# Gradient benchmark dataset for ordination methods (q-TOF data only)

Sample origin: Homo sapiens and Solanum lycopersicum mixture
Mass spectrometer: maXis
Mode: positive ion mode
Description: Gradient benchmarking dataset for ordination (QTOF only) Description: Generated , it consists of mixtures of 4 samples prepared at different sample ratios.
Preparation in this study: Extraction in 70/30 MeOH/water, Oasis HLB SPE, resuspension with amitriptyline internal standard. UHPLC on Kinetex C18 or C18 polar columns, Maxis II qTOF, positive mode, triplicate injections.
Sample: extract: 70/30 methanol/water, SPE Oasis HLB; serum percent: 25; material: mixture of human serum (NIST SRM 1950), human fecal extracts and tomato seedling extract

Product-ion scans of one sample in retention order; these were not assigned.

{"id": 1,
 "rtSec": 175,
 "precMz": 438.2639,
 "Mz": [125.0948, 130.0641, 131.0679, 133.0604, 166.0822, 167.0815, 207.0446, 291.1749, 417.3542, 418.3600],
 "h": [7, 100, 12, 6, 7, 6, 7, 11, 18, 7]}

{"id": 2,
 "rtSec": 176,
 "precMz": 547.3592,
 "Mz": [227.1519, 299.1747, 300.1822, 301.1871, 422.2448, 423.2512, 424.2591, 494.0050, 545.3425, 547.3624],
 "h": [4, 100, 80, 11, 6, 17, 8, 7, 5, 8]}

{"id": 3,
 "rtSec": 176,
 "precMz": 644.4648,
 "Mz": [110.0709, 156.0768, 254.1503, 492.3243, 510.3382, 511.3221, 608.4040, 626.4183, 627.4144, 628.4179],
 "h": [41, 95, 100, 55, 26, 23, 40, 84, 33, 33]}

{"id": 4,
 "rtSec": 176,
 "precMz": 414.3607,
 "Mz": [112.0729, 135.1233, 145.0493, 145.1032, 161.1323, 189.0566, 255.2084, 273.2203, 283.1244, 294.0784],
 "h": [100, 30, 24, 34, 37, 22, 37, 89, 27, 26]}

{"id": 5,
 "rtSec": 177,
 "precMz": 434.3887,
 "Mz": [112.0751, 144.0448, 161.1336, 255.2093, 273.2225, 398.3431, 414.3371, 415.3403, 416.3486, 417.3575],
 "h": [25, 3, 10, 6, 5, 3, 100, 46, 18, 4]}

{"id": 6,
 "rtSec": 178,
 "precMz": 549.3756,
 "Mz": [166.0873, 299.1758, 300.1831, 301.1921, 302.1955, 303.1727, 424.2601, 425.2621, 426.2745, 427.2807],
 "h": [6, 31, 50, 94, 24, 4, 100, 30, 73, 15]}

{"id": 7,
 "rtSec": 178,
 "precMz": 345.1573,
 "Mz": [165.0704, 166.0777, 167.0804, 193.0742, 201.0472, 202.0500, 203.0436],
 "h": [28, 67, 8, 5, 100, 14, 30]}

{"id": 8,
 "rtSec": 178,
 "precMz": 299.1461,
 "Mz": [105.0702, 107.0483, 108.0523, 121.0650, 133.0648, 145.0658, 159.0813, 217.1017, 245.0942, 248.0814],
 "h": [14, 100, 6, 8, 69, 26, 9, 6, 12, 8]}

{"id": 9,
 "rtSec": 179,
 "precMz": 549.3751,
 "Mz": [299.1760, 300.1833, 301.1869, 302.1910, 424.2596, 425.2667, 426.2723],
 "h": [48, 100, 20, 2, 11, 18, 6]}

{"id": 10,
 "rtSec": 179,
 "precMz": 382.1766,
 "Mz": [134.0470, 182.0497, 183.0517, 184.0475, 194.0500, 250.1125, 251.1152],
 "h": [2, 100, 7, 3, 25, 42, 6]}

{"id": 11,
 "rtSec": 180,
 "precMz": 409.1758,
 "Mz": [170.0600, 206.0365, 208.0351, 208.0615, 220.0528, 238.0634, 248.0465, 260.0468, 334.0850, 377.1253],
 "h": [37, 100, 28, 84, 91, 47, 26, 35, 42, 25]}

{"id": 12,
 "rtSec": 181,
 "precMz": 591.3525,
 "Mz": [297.1236, 299.1394, 300.1423, 464.2188, 465.2212, 466.2340, 467.2382, 468.2415, 545.1761, 589.2941],
 "h": [10, 57, 11, 28, 13, 100, 30, 8, 3, 3]}

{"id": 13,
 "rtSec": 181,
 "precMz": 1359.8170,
 "Mz": [203.1800, 235.1337, 391.2993, 419.2960, 435.2889, 437.3057, 438.3073, 453.3005, 455.3159, 481.2957],
 "h": [23, 30, 30, 20, 22, 100, 30, 29, 60, 28]}

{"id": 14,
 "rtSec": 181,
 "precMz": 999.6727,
 "Mz": [173.1321, 187.1485, 201.1640, 235.1343, 391.3007, 409.3122, 437.3064, 453.3005, 455.3157, 481.2951],
 "h": [25, 37, 43, 54, 34, 25, 100, 32, 40, 33]}

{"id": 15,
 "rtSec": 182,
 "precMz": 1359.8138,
 "Mz": [187.1483, 203.1799, 235.1336, 391.3000, 419.2953, 437.3057, 438.3104, 453.2991, 455.3160, 481.2942],
 "h": [28, 29, 34, 35, 27, 100, 29, 31, 66, 40]}

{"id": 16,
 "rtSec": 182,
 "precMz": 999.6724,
 "Mz": [187.1474, 191.1810, 201.1647, 235.1343, 391.2974, 437.3072, 438.3101, 453.3046, 455.3156, 481.2963],
 "h": [51, 36, 44, 59, 36, 100, 34, 38, 39, 34]}

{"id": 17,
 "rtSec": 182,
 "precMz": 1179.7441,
 "Mz": [187.1478, 201.1633, 391.2995, 409.3112, 419.2956, 437.3064, 438.3117, 453.2972, 455.3162, 481.2982],
 "h": [31, 38, 52, 46, 41, 95, 29, 52, 100, 59]}

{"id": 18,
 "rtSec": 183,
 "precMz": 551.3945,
 "Mz": [126.0884, 299.1736, 300.1841, 301.1913, 302.1930, 425.2650, 426.2749, 427.2785, 428.2864, 549.3372],
 "h": [5, 7, 25, 70, 9, 3, 100, 24, 4, 5]}

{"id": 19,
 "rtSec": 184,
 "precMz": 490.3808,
 "Mz": [161.1328, 255.2121, 273.2222, 274.2239, 383.2961, 412.3247, 413.3206, 430.3309, 431.3338, 472.3446],
 "h": [23, 31, 63, 13, 39, 34, 14, 100, 22, 19]}

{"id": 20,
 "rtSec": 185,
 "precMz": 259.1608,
 "Mz": [188.1313, 189.1056, 201.1062, 203.1543, 214.1229, 215.1183, 216.1273, 229.0981, 231.1508, 232.1486],
 "h": [20, 15, 16, 23, 28, 15, 28, 16, 100, 19]}

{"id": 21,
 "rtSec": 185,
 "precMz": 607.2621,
 "Mz": [168.1022, 180.1017, 275.1840, 293.1871, 301.1537, 315.0507, 316.0515, 464.2089, 480.1324, 481.1245],
 "h": [11, 6, 4, 5, 7, 100, 19, 6, 4, 4]}

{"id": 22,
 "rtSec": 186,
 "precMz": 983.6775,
 "Mz": [187.1502, 191.1787, 201.1624, 203.1803, 391.3020, 419.2960, 437.3056, 438.3056, 439.3199, 455.3140],
 "h": [44, 47, 49, 39, 61, 63, 100, 29, 35, 44]}

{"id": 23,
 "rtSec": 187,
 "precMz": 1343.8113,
 "Mz": [173.1318, 187.1478, 201.1676, 391.2975, 419.2935, 437.3069, 438.3102, 455.3177, 465.3037, 483.3075],
 "h": [23, 26, 30, 49, 42, 100, 26, 81, 35, 37]}

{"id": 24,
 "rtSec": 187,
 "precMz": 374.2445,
 "Mz": [161.1338, 220.1014, 221.1053, 235.1225, 236.1290, 249.1384, 250.0874, 250.1459, 251.1500, 355.9500],
 "h": [3, 22, 22, 49, 8, 48, 5, 100, 13, 3]}

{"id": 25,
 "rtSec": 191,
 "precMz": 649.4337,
 "Mz": [180.0982, 187.1449, 233.1509, 259.1461, 265.1160, 451.3158, 472.3065, 487.3444, 488.3438, 489.3446],
 "h": [9, 9, 9, 8, 7, 7, 20, 100, 43, 10]}

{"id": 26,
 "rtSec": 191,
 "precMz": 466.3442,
 "Mz": [158.0794, 199.1472, 209.1346, 227.1465, 227.1790, 319.2422, 337.2510, 338.2533, 412.2845, 413.2912],
 "h": [26, 33, 46, 43, 41, 48, 79, 33, 100, 26]}

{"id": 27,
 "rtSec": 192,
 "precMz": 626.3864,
 "Mz": [339.2669, 414.2995, 415.3084, 477.9894, 478.9937, 541.0132, 542.0098, 622.0271, 623.0331, 624.0340],
 "h": [5, 16, 6, 4, 3, 9, 4, 5, 100, 35]}

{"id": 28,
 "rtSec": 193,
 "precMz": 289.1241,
 "Mz": [105.0313, 105.0702, 151.0375, 152.0456, 172.0865, 183.1117, 187.0763, 210.1196, 243.0889, 244.0968],
 "h": [9, 15, 100, 15, 9, 11, 20, 11, 13, 20]}

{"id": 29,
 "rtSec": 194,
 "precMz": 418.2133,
 "Mz": [130.0643, 145.1035, 187.0751, 243.0891, 244.0965, 245.1003, 251.1803, 288.1236, 289.1299, 290.1343],
 "h": [31, 2, 2, 4, 100, 13, 4, 3, 50, 6]}

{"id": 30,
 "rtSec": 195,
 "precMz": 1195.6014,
 "Mz": [145.0501, 155.0722, 163.0620, 295.1049, 325.1206, 428.2938, 445.2956, 446.3008, 607.3502, 608.3453],
 "h": [10, 17, 18, 18, 8, 8, 100, 26, 37, 10]}
